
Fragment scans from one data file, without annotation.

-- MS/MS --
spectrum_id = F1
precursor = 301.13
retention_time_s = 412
57.03 11
68.57 5
69.03 7
74.22 5
81.18 4
86.74 5
92.03 4
113.10 5
127.11 24
149.13 7
151.15 10
167.14 6
169.16 36
185.15 11
195.14 77
196.96 5
211.13 6
217.36 10
217.38 9
239.13 100
242.06 57
257.08 50
301.13 5

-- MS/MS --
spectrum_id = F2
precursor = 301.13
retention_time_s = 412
57.03 13
125.99 19
127.11 10
167.14 48
169.16 38
185.15 10
195.14 16
211.13 11
221.29 12
224.05 9
239.13 35
241.05 32
242.06 100

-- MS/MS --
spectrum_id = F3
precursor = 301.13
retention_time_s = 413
69.03 28
72.52 17
93.98 19
107.05 25
214.06 33
221.29 22
241.05 100
241.88 23
283.43 18

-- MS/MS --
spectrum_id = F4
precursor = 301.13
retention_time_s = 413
55.22 5
55.24 5
57.03 10
57.60 5
58.30 5
58.89 5
69.03 9
113.37 5
116.93 8
127.11 24
149.13 11
151.15 7
169.16 25
177.02 7
185.15 20
195.14 74
211.13 5
217.37 25
238.82 5
239.13 100
242.06 42
257.08 44
268.00 6
301.13 7

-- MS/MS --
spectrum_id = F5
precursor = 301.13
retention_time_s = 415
53.90 8
57.03 11
68.05 8
69.03 17
83.36 7
93.43 8
118.13 8
124.38 9
127.11 9
134.55 9
149.13 9
153.75 9
169.16 36
170.44 9
177.02 14
185.15 18
195.14 64
200.74 9
217.36 22
217.38 18
239.13 100
242.06 62
257.08 55
268.53 9

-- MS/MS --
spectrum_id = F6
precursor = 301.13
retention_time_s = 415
57.03 14
71.82 6
91.37 7
104.62 7
114.34 7
116.93 7
127.11 11
131.04 7
167.14 15
169.16 24
185.15 13
195.14 8
221.30 9
239.13 34
241.05 8
242.06 100
257.08 10

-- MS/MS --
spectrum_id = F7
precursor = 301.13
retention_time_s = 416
57.03 25
57.64 20
67.53 22
125.99 23
221.31 25
225.10 25
241.05 100
242.06 41
254.65 26

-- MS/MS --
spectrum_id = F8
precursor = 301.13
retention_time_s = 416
55.54 13
56.62 12
91.05 13
106.39 13
114.84 17
169.16 29
185.15 27
195.14 100
217.36 62
239.13 95
242.06 89
257.08 91

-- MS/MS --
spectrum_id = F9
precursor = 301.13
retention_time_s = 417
50.34 14
89.45 13
153.74 19
164.81 14
166.27 16
169.16 28
177.02 23
183.56 16
185.15 28
195.14 63
197.15 15
217.36 30
239.13 100
242.06 64
257.08 61

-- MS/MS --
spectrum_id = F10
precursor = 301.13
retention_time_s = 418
55.21 72
55.50 83
67.87 75
76.46 75
82.51 66
91.19 84
156.92 86
161.42 100
221.31 86
241.05 97

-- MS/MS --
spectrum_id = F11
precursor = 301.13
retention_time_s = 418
73.10 16
77.05 16
83.15 21
95.53 21
103.03 20
221.29 29
242.06 100
262.56 18

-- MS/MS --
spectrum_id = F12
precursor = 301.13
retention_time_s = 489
64.65 65
65.16 55
66.85 59
68.04 53
88.43 61
88.44 58
169.15 63
203.95 72
221.29 100

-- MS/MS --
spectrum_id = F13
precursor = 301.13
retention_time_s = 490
70.36 16
78.24 15
127.11 24
148.28 16
148.43 18
149.88 15
151.40 16
169.16 37
185.15 26
188.94 20
195.14 100
211.13 18
217.36 72
239.13 95
242.06 99
257.08 32
301.03 21

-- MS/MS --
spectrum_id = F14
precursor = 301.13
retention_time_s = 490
57.03 30
96.19 24
167.14 37
184.72 23
190.30 24
221.29 35
241.05 25
242.06 100

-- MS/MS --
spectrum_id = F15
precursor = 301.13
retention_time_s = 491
57.03 58
59.34 41
86.72 51
95.20 43
99.90 45
99.92 66
100.01 45
100.92 100
105.97 49
107.38 52
241.05 85
275.22 47

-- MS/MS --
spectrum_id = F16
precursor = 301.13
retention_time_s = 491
57.03 28
58.11 5
63.23 5
69.03 8
83.37 5
84.17 6
96.75 6
119.27 5
127.11 38
136.66 5
139.11 6
149.13 9
151.15 11
167.14 24
169.16 64
185.15 30
188.94 9
195.14 74
211.13 9
217.37 29
239.13 100
242.06 43
243.84 5
243.91 6
257.08 20
268.70 6

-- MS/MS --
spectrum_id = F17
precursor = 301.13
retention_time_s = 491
57.03 28
61.71 14
63.50 14
65.41 14
69.03 20
75.97 13
99.92 24
100.92 18
101.70 19
125.99 34
127.14 16
153.13 21
160.47 14
163.80 14
167.14 72
169.16 61
171.14 21
174.25 16
181.83 14
185.15 23
195.14 21
203.55 13
221.29 21
227.21 16
239.13 65
242.06 100

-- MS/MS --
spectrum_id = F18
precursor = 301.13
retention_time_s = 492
57.03 32
69.03 17
72.99 4
77.13 3
87.51 4
115.92 5
125.99 7
127.11 30
149.13 14
151.15 16
153.13 8
159.70 4
167.14 20
169.16 46
171.14 5
185.15 42
195.14 71
211.13 8
217.37 15
239.13 100
242.06 5
257.08 4
281.33 3

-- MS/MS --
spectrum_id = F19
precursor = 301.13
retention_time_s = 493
55.90 10
57.03 69
69.03 44
72.99 15
81.55 10
98.00 10
99.92 14
113.10 11
115.92 12
117.93 10
125.99 63
127.11 16
140.53 10
153.13 13
155.14 21
158.90 13
167.14 100
169.16 100
171.14 15
185.15 76
195.14 42
211.13 24
221.30 14
234.85 11
239.13 30
242.06 53

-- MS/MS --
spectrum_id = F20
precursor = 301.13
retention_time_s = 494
57.03 21
58.20 3
69.03 14
72.99 5
83.05 3
113.10 10
115.92 3
116.93 4
125.10 3
125.99 12
127.11 30
139.11 11
142.94 3
149.13 18
151.15 18
153.13 5
167.14 25
169.16 52
185.15 37
195.14 68
199.13 3
211.13 12
213.15 4
217.36 11
228.97 3
239.13 100
242.06 15
257.08 6

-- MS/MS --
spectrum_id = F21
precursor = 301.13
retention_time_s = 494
57.03 61
63.54 6
69.03 24
72.99 22
89.49 6
98.00 10
99.92 7
100.92 9
116.93 9
121.22 6
125.99 48
127.11 24
142.01 5
149.13 12
153.13 9
155.14 23
165.13 12
167.14 100
169.16 80
171.14 9
185.15 80
195.14 49
211.13 6
221.30 10
229.67 7
239.13 54
242.06 29

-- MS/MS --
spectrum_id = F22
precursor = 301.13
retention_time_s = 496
50.15 11
57.03 100
69.03 50
72.99 12
80.43 11
82.00 12
91.15 10
95.34 11
96.99 10
98.00 18
99.92 48
116.93 17
125.99 66
130.21 11
153.13 19
155.14 21
165.13 23
167.14 25
169.16 16
178.27 11
178.97 13
182.93 13
275.21 12

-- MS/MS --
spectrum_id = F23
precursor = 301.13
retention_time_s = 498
57.03 100
65.92 11
67.23 11
69.03 44
78.99 9
87.80 12
88.37 12
98.00 17
99.92 28
124.76 13
125.99 53
149.10 13
155.14 20
165.13 14
167.14 48
197.93 13
214.61 11
215.60 11
295.37 12

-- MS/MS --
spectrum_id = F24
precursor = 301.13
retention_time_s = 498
52.61 5
53.01 5
55.48 5
57.03 51
69.03 32
72.99 14
82.01 7
98.00 12
99.92 7
115.92 6
125.99 63
127.11 31
139.11 8
141.72 6
151.15 8
153.13 11
155.14 12
165.13 9
167.14 100
169.16 92
183.14 22
185.15 71
188.24 6
195.14 32
211.13 8
239.13 52
242.06 14
271.89 8

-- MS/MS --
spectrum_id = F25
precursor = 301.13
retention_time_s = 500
53.36 10
57.03 100
63.03 12
63.48 12
64.15 11
67.67 11
69.03 23
72.99 13
75.01 15
86.58 12
98.00 14
99.92 18
101.29 12
101.52 11
102.45 12
125.99 63
135.91 14
150.73 12
155.14 20
167.14 14
221.29 16
241.05 16
259.05 13

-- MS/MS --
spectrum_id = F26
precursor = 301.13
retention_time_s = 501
50.23 3
51.84 4
55.47 3
57.03 28
63.75 3
69.03 14
72.99 5
83.05 3
102.90 4
102.97 3
103.00 4
113.10 4
125.99 6
127.11 23
139.11 5
149.13 18
151.15 22
153.13 6
167.14 18
169.16 50
185.15 39
186.68 3
195.14 68
204.64 3
211.13 6
211.69 3
239.13 100
242.06 6

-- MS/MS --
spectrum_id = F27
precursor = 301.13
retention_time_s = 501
57.03 56
59.01 7
69.03 34
72.99 8
93.94 7
98.00 7
125.99 36
139.11 9
149.13 12
153.13 7
155.14 8
167.14 100
169.16 69
185.15 52
195.14 24
210.47 7
211.13 9
221.29 14
239.13 43

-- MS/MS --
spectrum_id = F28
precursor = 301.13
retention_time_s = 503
57.03 100
67.02 20
67.18 21
69.03 29
91.51 25
92.57 24
100.92 33
182.96 26
221.30 30
234.79 23

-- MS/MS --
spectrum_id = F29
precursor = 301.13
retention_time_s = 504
57.03 71
69.03 18
72.65 19
74.51 19
100.08 20
103.00 18
116.85 23
125.99 38
153.13 27
167.14 91
169.16 66
174.45 18
183.14 24
185.15 100
201.85 20
216.79 19
222.68 21
239.13 24
244.92 19
283.93 18
287.91 18

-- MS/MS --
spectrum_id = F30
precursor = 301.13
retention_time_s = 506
57.03 81
58.62 75
59.56 69
75.82 89
89.52 94
113.07 74
125.99 100
240.88 92
253.14 84
